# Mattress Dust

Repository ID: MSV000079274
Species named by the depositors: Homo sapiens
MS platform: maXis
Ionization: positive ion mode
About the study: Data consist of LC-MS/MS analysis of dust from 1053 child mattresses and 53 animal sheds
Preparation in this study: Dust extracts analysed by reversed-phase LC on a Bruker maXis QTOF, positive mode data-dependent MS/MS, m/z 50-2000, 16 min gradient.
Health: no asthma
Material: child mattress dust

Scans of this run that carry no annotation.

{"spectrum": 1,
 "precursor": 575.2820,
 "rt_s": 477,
 "masses": [455.3303, 573.3337, 575.2814],
 "heights": [13.2, 4.9, 100.0]}

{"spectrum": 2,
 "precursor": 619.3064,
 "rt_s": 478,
 "masses": [499.3609, 500.3622, 539.3503, 619.3062],
 "heights": [5.8, 4.5, 4.1, 100.0]}

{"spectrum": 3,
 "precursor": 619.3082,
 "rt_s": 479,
 "masses": [499.3570, 500.3575, 539.3494, 617.3751, 619.3062],
 "heights": [11.4, 2.3, 2.5, 2.0, 100.0]}

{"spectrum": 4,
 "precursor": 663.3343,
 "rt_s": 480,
 "masses": [543.3803, 661.3939, 663.3342],
 "heights": [2.8, 2.8, 100.0]}

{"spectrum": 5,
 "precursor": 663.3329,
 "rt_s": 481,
 "masses": [543.3876, 544.3845, 661.3941, 663.3360],
 "heights": [3.0, 3.3, 15.2, 100.0]}

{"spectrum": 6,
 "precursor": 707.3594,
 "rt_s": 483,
 "masses": [587.3989, 605.4208, 607.4300, 707.3588],
 "heights": [2.6, 4.9, 4.6, 100.0]}

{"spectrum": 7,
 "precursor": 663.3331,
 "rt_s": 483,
 "masses": [133.0860, 661.3965, 663.3314],
 "heights": [5.5, 16.9, 100.0]}

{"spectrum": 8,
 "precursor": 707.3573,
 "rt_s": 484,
 "masses": [587.4088, 605.4073, 607.4287, 707.3578],
 "heights": [4.4, 2.5, 5.5, 100.0]}

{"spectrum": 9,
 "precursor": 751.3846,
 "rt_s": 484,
 "masses": [402.3606, 631.4474, 650.4482, 651.4600, 751.3831],
 "heights": [4.8, 4.4, 5.0, 3.4, 100.0]}

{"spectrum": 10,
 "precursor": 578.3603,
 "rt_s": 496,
 "masses": [144.0762, 166.0893, 177.1108, 333.1871, 377.2121, 575.3651, 575.8519, 576.3479, 578.3606],
 "heights": [6.1, 6.0, 7.1, 10.1, 6.6, 7.5, 8.0, 5.0, 100.0]}

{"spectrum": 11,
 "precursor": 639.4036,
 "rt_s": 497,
 "masses": [553.2992, 639.4033],
 "heights": [2.8, 100.0]}

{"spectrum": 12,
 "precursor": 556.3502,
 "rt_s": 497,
 "masses": [133.0862, 144.0800, 177.1089, 188.1021, 221.1346, 331.1759, 333.1904, 429.2741, 553.3651, 556.3475],
 "heights": [9.5, 3.4, 5.8, 8.9, 4.5, 3.2, 4.5, 3.7, 3.6, 100.0]}

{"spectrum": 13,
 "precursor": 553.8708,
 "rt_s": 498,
 "masses": [133.0862, 144.0778, 166.0898, 177.1140, 199.0907, 331.1678, 333.1870, 551.3542, 552.3563],
 "heights": [14.8, 11.9, 7.2, 9.7, 7.1, 5.7, 5.9, 100.0, 56.3]}

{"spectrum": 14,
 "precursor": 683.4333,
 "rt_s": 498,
 "masses": [683.4337],
 "heights": [100.0]}

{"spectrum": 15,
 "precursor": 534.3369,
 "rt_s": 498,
 "masses": [133.0877, 144.0771, 166.0896, 177.1095, 289.1667, 333.1860, 385.2523, 531.3351, 531.8237, 532.3573, 534.3364],
 "heights": [3.1, 4.0, 5.4, 7.1, 3.0, 6.5, 3.4, 4.0, 5.4, 3.5, 100.0]}

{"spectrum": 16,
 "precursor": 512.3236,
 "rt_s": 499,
 "masses": [133.0859, 144.0762, 177.1121, 289.1561, 333.1890, 377.2120, 385.2580, 419.2339, 509.3136, 509.8184, 510.3172, 512.3216],
 "heights": [9.0, 6.2, 2.5, 2.2, 3.0, 4.6, 1.9, 1.8, 4.6, 7.0, 3.2, 100.0]}

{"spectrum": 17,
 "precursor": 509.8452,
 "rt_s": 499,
 "masses": [124.0802, 133.0860, 144.0762, 166.0906, 177.1125, 188.1010, 243.1183, 289.1638, 333.1888, 375.1984, 377.2131, 415.1786, 421.2253, 433.1909, 437.2389, 453.1897, 507.3270, 508.3316],
 "heights": [3.8, 22.3, 10.2, 9.5, 14.5, 3.6, 3.6, 9.4, 12.3, 3.3, 7.3, 3.8, 3.6, 3.3, 3.2, 3.2, 100.0, 36.1]}

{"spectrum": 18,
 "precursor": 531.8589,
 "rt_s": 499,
 "masses": [133.0862, 144.0794, 177.1124, 188.0998, 333.1909, 377.2153, 378.2221, 525.2897],
 "heights": [100.0, 52.1, 88.1, 48.8, 68.5, 66.4, 45.5, 64.8]}

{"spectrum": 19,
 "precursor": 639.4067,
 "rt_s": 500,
 "masses": [297.2234, 639.4062],
 "heights": [3.6, 100.0]}

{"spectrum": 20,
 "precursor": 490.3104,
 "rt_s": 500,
 "masses": [133.0866, 144.0768, 166.0883, 177.1122, 189.0454, 217.1071, 221.1398, 277.0957, 289.1615, 331.1660, 333.1876, 375.1981, 377.2160, 481.2556, 487.3018, 487.7999, 488.3093, 490.3096],
 "heights": [6.3, 4.6, 3.3, 3.5, 1.5, 2.1, 2.8, 2.7, 2.3, 2.3, 3.8, 2.6, 3.1, 2.2, 4.5, 3.2, 2.6, 100.0]}

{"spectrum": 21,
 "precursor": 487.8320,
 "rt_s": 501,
 "masses": [102.0663, 133.0878, 144.0758, 166.0913, 169.1942, 177.1131, 188.1050, 199.0927, 221.1401, 265.1570, 289.1611, 333.1883, 334.1877, 375.2001, 377.2157, 378.2164, 399.2654, 419.2231],
 "heights": [24.0, 73.7, 62.9, 32.4, 23.7, 97.3, 39.1, 24.0, 24.4, 23.4, 57.6, 100.0, 23.8, 24.1, 38.2, 27.6, 36.0, 26.0]}

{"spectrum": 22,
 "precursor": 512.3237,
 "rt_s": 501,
 "masses": [133.0858, 144.0763, 289.1612, 377.2116, 509.3250, 509.8184, 512.3223],
 "heights": [8.6, 7.6, 4.7, 4.4, 12.3, 4.8, 100.0]}

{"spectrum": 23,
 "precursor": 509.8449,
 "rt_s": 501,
 "masses": [127.0385, 144.0738, 155.0666, 177.1120, 289.1608, 377.2118, 381.1856, 415.1753, 421.2206, 422.2245, 507.3272, 508.3317],
 "heights": [1.5, 2.3, 1.4, 1.6, 1.6, 1.8, 2.1, 1.8, 2.7, 2.3, 100.0, 39.7]}

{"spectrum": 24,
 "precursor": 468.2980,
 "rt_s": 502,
 "masses": [133.0869, 144.0793, 166.0863, 177.1133, 189.0452, 221.1358, 289.1640, 331.1660, 333.1891, 375.2029, 377.2125, 385.1756, 437.2318, 465.2983, 465.7911, 466.2932, 466.7921, 468.2973],
 "heights": [12.8, 4.4, 4.4, 9.6, 4.1, 5.1, 4.5, 3.8, 6.2, 4.6, 6.2, 3.5, 3.9, 10.7, 6.5, 5.5, 4.2, 100.0]}

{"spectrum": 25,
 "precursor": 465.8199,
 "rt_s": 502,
 "masses": [133.0877, 144.0771, 156.0764, 166.0909, 171.0627, 177.1129, 233.0721, 289.1575, 333.1859, 334.1934, 337.1635, 375.2016, 377.2065, 378.2058, 419.2231, 443.2729, 463.3019, 464.3074],
 "heights": [10.1, 5.4, 4.8, 2.4, 2.7, 6.2, 2.4, 4.0, 5.1, 2.5, 2.2, 3.1, 5.4, 2.4, 2.5, 2.6, 100.0, 57.6]}

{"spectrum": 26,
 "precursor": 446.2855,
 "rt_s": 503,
 "masses": [133.0867, 177.1115, 233.0714, 289.1627, 333.1892, 419.2284, 443.7746, 444.2713, 444.3347, 446.2850],
 "heights": [8.7, 8.6, 3.7, 6.5, 6.4, 5.5, 12.0, 6.0, 5.1, 100.0]}

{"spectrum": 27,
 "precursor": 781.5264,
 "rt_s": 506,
 "masses": [781.5274],
 "heights": [100.0]}

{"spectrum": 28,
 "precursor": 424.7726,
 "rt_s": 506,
 "masses": [95.0861, 97.0995, 309.2780, 310.2807, 324.3258, 325.3282, 383.1785, 424.7747],
 "heights": [1.6, 1.3, 28.1, 2.7, 100.0, 14.0, 1.2, 5.2]}

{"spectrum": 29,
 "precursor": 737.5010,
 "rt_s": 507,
 "masses": [133.0874, 737.5002],
 "heights": [1.2, 100.0]}

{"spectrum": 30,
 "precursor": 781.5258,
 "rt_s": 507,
 "masses": [133.0838, 781.5274],
 "heights": [3.9, 100.0]}

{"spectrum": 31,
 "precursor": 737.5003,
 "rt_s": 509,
 "masses": [737.5005],
 "heights": [100.0]}

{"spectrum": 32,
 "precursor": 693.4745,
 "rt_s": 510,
 "masses": [691.4290, 693.4739],
 "heights": [0.6, 100.0]}

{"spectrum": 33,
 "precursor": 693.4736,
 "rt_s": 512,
 "masses": [693.4737],
 "heights": [100.0]}

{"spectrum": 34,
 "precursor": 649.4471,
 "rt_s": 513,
 "masses": [649.4461],
 "heights": [100.0]}

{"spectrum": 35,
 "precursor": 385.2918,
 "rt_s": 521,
 "masses": [283.2592, 297.2783, 298.2804, 324.3253, 369.1231, 385.2917],
 "heights": [1.0, 16.1, 3.5, 1.1, 1.0, 100.0]}

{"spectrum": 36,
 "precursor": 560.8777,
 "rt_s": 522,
 "masses": [133.0866, 144.0759, 166.0952, 177.1117, 289.1620, 333.1885, 375.1950, 377.2081, 419.2223, 421.2406, 427.2100],
 "heights": [100.0, 48.6, 77.9, 77.1, 56.8, 79.3, 71.4, 43.2, 66.1, 47.5, 50.0]}

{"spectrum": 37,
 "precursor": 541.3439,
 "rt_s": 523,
 "masses": [133.0873, 134.0893, 144.0756, 166.0895, 177.1120, 188.0977, 199.1368, 269.2460, 283.2634, 333.1870, 340.3177, 341.3176, 377.2162, 399.2683, 481.2487, 538.3304, 538.8408, 541.3415],
 "heights": [9.4, 2.2, 6.6, 4.6, 4.9, 2.6, 3.2, 3.7, 3.2, 5.0, 7.1, 3.3, 2.5, 2.5, 2.8, 2.4, 2.9, 100.0]}

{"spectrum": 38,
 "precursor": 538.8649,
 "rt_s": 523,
 "masses": [102.0696, 133.0872, 144.0772, 166.0891, 177.1122, 188.0996, 221.1361, 333.1861, 340.3213, 341.3215, 377.2117, 385.2623, 525.2857],
 "heights": [22.3, 79.8, 85.4, 28.7, 93.8, 25.8, 30.2, 47.3, 100.0, 32.2, 55.4, 21.1, 21.1]}

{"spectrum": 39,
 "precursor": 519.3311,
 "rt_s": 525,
 "masses": [133.0879, 144.0767, 166.0913, 177.1117, 188.1098, 211.1239, 222.1440, 289.1585, 333.1869, 359.2096, 377.2156, 516.3138, 516.8207, 517.3683, 519.3296],
 "heights": [4.5, 5.3, 2.8, 3.4, 2.1, 2.8, 2.0, 2.6, 5.1, 2.6, 3.6, 2.9, 4.1, 21.3, 100.0]}

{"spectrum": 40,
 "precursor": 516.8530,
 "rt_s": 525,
 "masses": [102.0664, 133.0848, 144.0750, 166.0888, 177.1133, 188.1025, 283.2672, 284.2663, 289.1608, 311.2983, 331.1775, 333.1875, 334.1829, 375.1967, 377.2158, 430.3885, 507.2827],
 "heights": [20.1, 86.9, 73.7, 51.7, 100.0, 29.5, 54.0, 20.8, 23.9, 48.5, 20.1, 81.8, 33.3, 26.3, 23.5, 40.5, 27.8]}

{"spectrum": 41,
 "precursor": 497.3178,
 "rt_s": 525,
 "masses": [133.0862, 144.0765, 166.0902, 177.1115, 178.1166, 188.1030, 221.1378, 283.2602, 333.1875, 334.1913, 375.1964, 377.2125, 443.3188, 482.2611, 494.3101, 494.8068, 495.3131, 497.3170],
 "heights": [5.8, 7.6, 3.9, 4.9, 1.6, 1.9, 3.1, 2.2, 3.8, 2.3, 2.4, 3.8, 1.7, 2.7, 2.4, 3.5, 2.3, 100.0]}

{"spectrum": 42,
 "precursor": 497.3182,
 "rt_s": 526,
 "masses": [133.0865, 144.0774, 166.0926, 177.1135, 188.1039, 221.1398, 289.1620, 333.1876, 334.1900, 375.1986, 377.2131, 413.2923, 419.2275, 463.2498, 481.2599, 494.3049, 494.8124, 497.3178],
 "heights": [8.3, 7.0, 3.5, 4.7, 2.5, 3.3, 3.1, 4.7, 1.6, 2.2, 3.0, 1.6, 1.7, 2.1, 2.3, 2.1, 3.5, 100.0]}

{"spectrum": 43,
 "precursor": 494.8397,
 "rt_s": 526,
 "masses": [89.0619, 131.0707, 133.0851, 144.0780, 166.0894, 177.1131, 178.1180, 188.1028, 221.1403, 265.1605, 283.2625, 289.1609, 333.1857, 377.2166, 419.2254, 481.2579, 492.3047],
 "heights": [25.6, 18.2, 98.4, 56.4, 43.6, 100.0, 16.9, 31.6, 22.7, 20.6, 18.3, 37.3, 89.5, 79.6, 31.0, 34.0, 16.9]}

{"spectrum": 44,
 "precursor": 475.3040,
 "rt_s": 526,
 "masses": [133.0864, 144.0777, 166.0898, 177.1124, 233.0630, 289.1639, 311.2927, 312.2896, 375.2034, 377.2157, 399.2737, 419.2209, 421.2415, 463.2415, 472.2983, 472.7967, 473.3431, 475.3045],
 "heights": [8.4, 8.5, 3.4, 7.9, 2.3, 3.8, 13.4, 3.0, 3.5, 2.3, 2.3, 2.7, 3.0, 2.2, 5.6, 4.0, 32.3, 100.0]}

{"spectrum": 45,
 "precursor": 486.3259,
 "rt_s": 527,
 "masses": [144.0757, 289.1633, 311.2933, 333.1862, 377.2082, 430.3869],
 "heights": [16.6, 17.2, 100.0, 22.1, 17.2, 26.2]}

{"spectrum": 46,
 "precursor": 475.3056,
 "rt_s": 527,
 "masses": [133.0856, 144.0776, 166.0898, 177.1123, 178.1133, 277.0968, 289.1600, 311.2942, 333.1839, 375.2040, 377.2162, 421.2410, 437.2334, 472.2966, 472.7950, 473.3426, 475.3052],
 "heights": [6.5, 4.3, 2.7, 9.1, 2.5, 2.1, 3.4, 5.2, 5.4, 2.9, 4.8, 2.6, 2.3, 3.7, 8.2, 13.7, 100.0]}

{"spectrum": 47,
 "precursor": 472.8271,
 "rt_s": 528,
 "masses": [133.0856, 134.0891, 144.0775, 166.0952, 177.1133, 188.1026, 221.1395, 239.1458, 265.1649, 289.1628, 311.2970, 331.1758, 333.1875, 334.1916, 377.2130, 419.2208, 437.2367],
 "heights": [100.0, 19.3, 33.1, 23.4, 53.2, 19.7, 25.3, 19.7, 25.4, 28.5, 41.5, 19.7, 46.8, 20.8, 42.4, 28.5, 20.3]}

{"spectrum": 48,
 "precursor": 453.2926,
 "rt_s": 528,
 "masses": [133.0863, 144.0793, 166.0897, 177.1111, 221.1348, 233.0706, 333.1859, 334.1841, 413.2892, 419.2177, 429.2907, 438.2440, 450.2834, 450.7835, 453.2904],
 "heights": [5.9, 4.6, 3.2, 4.4, 3.8, 2.4, 4.3, 4.0, 3.3, 2.7, 2.7, 2.4, 5.0, 4.6, 100.0]}

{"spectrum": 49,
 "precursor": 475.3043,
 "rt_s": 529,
 "masses": [133.0849, 144.0764, 166.0891, 177.1095, 221.1359, 289.1593, 311.2920, 472.2949, 473.3412, 475.3018],
 "heights": [10.5, 7.3, 5.7, 11.0, 5.3, 9.5, 7.6, 7.5, 21.5, 100.0]}

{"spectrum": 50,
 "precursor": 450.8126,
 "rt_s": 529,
 "masses": [133.0878, 144.0752, 177.1122, 189.0450, 199.0880, 221.1369, 277.0964, 289.1609, 333.1847, 369.2976, 370.3000, 377.2155, 419.2259, 421.2355, 428.2513, 428.7578, 437.2392],
 "heights": [84.8, 71.1, 60.0, 29.5, 32.6, 29.5, 26.9, 44.5, 69.3, 100.0, 40.8, 50.7, 48.9, 34.9, 27.9, 32.1, 46.5]}

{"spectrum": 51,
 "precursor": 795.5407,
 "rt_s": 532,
 "masses": [425.2116, 795.5399],
 "heights": [1.7, 100.0]}

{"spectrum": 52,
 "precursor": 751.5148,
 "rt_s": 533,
 "masses": [133.0870, 751.5146],
 "heights": [0.6, 100.0]}

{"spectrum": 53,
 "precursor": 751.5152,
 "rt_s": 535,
 "masses": [751.5156],
 "heights": [100.0]}

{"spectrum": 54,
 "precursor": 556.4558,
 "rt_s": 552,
 "masses": [199.1337, 200.1353, 283.2624, 284.2657, 285.2674, 556.4549],
 "heights": [91.7, 15.1, 100.0, 14.8, 5.6, 24.6]}

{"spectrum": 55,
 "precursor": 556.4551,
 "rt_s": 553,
 "masses": [109.1018, 199.1336, 200.1359, 283.2623, 284.2665, 285.2698, 297.2802, 311.2910, 556.4516],
 "heights": [4.8, 83.0, 15.2, 100.0, 21.0, 4.3, 3.9, 4.9, 33.1]}

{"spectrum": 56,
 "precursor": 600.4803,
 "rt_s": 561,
 "masses": [215.1282, 216.1321, 311.2933, 312.2966, 600.4791],
 "heights": [85.2, 10.8, 100.0, 20.7, 27.7]}

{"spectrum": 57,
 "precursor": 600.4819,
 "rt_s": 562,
 "masses": [125.0979, 171.1051, 215.1286, 216.1313, 217.1337, 311.2942, 312.2972, 313.3021, 600.4793],
 "heights": [2.5, 2.8, 92.1, 13.4, 3.6, 100.0, 22.7, 3.4, 20.6]}

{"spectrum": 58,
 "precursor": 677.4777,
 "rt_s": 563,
 "masses": [677.3586, 677.4782],
 "heights": [0.7, 100.0]}

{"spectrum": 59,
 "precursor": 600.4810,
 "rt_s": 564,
 "masses": [125.0966, 215.1282, 216.1313, 311.2938, 312.2955, 313.3001, 600.4821],
 "heights": [3.3, 85.7, 11.9, 100.0, 23.7, 3.3, 28.4]}

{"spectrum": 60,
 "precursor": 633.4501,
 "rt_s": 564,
 "masses": [633.4531],
 "heights": [100.0]}

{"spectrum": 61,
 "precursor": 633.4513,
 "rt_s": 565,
 "masses": [633.4520],
 "heights": [100.0]}

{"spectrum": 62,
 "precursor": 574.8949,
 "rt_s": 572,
 "masses": [133.0849, 144.0764, 177.1138, 188.1015, 215.1278, 216.1321, 311.2976, 312.2973, 333.1800, 377.2162],
 "heights": [100.0, 67.6, 45.7, 60.8, 72.2, 39.5, 66.7, 44.1, 38.6, 39.8]}

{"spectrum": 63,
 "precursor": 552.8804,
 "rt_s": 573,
 "masses": [102.0668, 133.0860, 144.0780, 166.0897, 177.1140, 333.1893, 377.2113],
 "heights": [29.7, 100.0, 28.7, 28.4, 60.1, 27.7, 44.6]}

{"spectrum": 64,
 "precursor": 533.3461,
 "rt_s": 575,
 "masses": [133.0865, 144.0792, 166.0892, 177.1125, 333.1866, 377.2108, 525.2800, 531.3809, 533.3466],
 "heights": [9.1, 5.2, 9.8, 5.8, 6.8, 7.2, 6.8, 3.8, 100.0]}

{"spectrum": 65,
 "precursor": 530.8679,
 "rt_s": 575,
 "masses": [133.0882, 134.0902, 144.0747, 166.0910, 177.1125, 188.1041, 333.1923, 377.2091, 421.2432, 525.2906],
 "heights": [91.9, 25.6, 74.9, 78.7, 100.0, 36.7, 68.9, 29.9, 25.8, 32.0]}

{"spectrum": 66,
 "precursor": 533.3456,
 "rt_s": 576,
 "masses": [144.0763, 177.1144, 333.1962, 531.3795, 533.3447],
 "heights": [6.7, 6.3, 7.6, 12.7, 100.0]}

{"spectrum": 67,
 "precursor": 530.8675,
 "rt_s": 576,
 "masses": [133.0869, 144.0793, 166.0894, 177.1140, 333.1904, 377.2176, 427.3005, 457.3142, 481.2546, 525.2798],
 "heights": [84.9, 77.5, 49.1, 100.0, 63.8, 52.3, 51.9, 53.7, 57.8, 65.1]}

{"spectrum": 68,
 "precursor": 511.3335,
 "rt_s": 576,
 "masses": [133.0876, 144.0782, 166.0891, 177.1137, 188.1007, 283.2615, 289.1661, 333.1872, 377.2111, 397.2723, 481.2644, 508.3131, 508.8351, 511.3315],
 "heights": [8.4, 5.5, 2.7, 8.3, 3.1, 2.3, 2.9, 4.7, 5.6, 4.9, 2.9, 2.8, 3.8, 100.0]}

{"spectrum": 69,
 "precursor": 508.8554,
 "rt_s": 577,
 "masses": [133.0873, 144.0771, 166.0882, 177.1116, 283.2637, 289.1609, 375.1952, 377.2137, 419.2215, 421.2347, 481.2648],
 "heights": [54.4, 92.8, 100.0, 99.1, 36.6, 38.3, 31.1, 49.9, 33.1, 32.6, 42.7]}

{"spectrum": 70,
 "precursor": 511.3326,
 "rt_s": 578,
 "masses": [133.0862, 144.0775, 166.0919, 177.1140, 221.1419, 397.2717, 421.2295, 481.2709, 509.3327, 511.3329],
 "heights": [16.8, 6.4, 7.8, 19.0, 6.0, 8.9, 6.1, 8.4, 7.5, 100.0]}

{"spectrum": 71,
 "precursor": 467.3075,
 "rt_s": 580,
 "masses": [133.0838, 144.0768, 177.1084, 464.2920, 467.3069],
 "heights": [7.7, 6.5, 9.3, 8.8, 100.0]}

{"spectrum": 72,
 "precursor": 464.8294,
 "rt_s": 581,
 "masses": [133.0857, 144.0774, 177.1125, 333.1867, 377.2080],
 "heights": [72.7, 49.3, 72.2, 49.8, 100.0]}

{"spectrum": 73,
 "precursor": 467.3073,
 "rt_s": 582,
 "masses": [133.0883, 333.1846, 467.3047],
 "heights": [18.2, 11.1, 100.0]}

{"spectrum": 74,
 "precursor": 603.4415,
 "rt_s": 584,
 "masses": [603.4418],
 "heights": [100.0]}
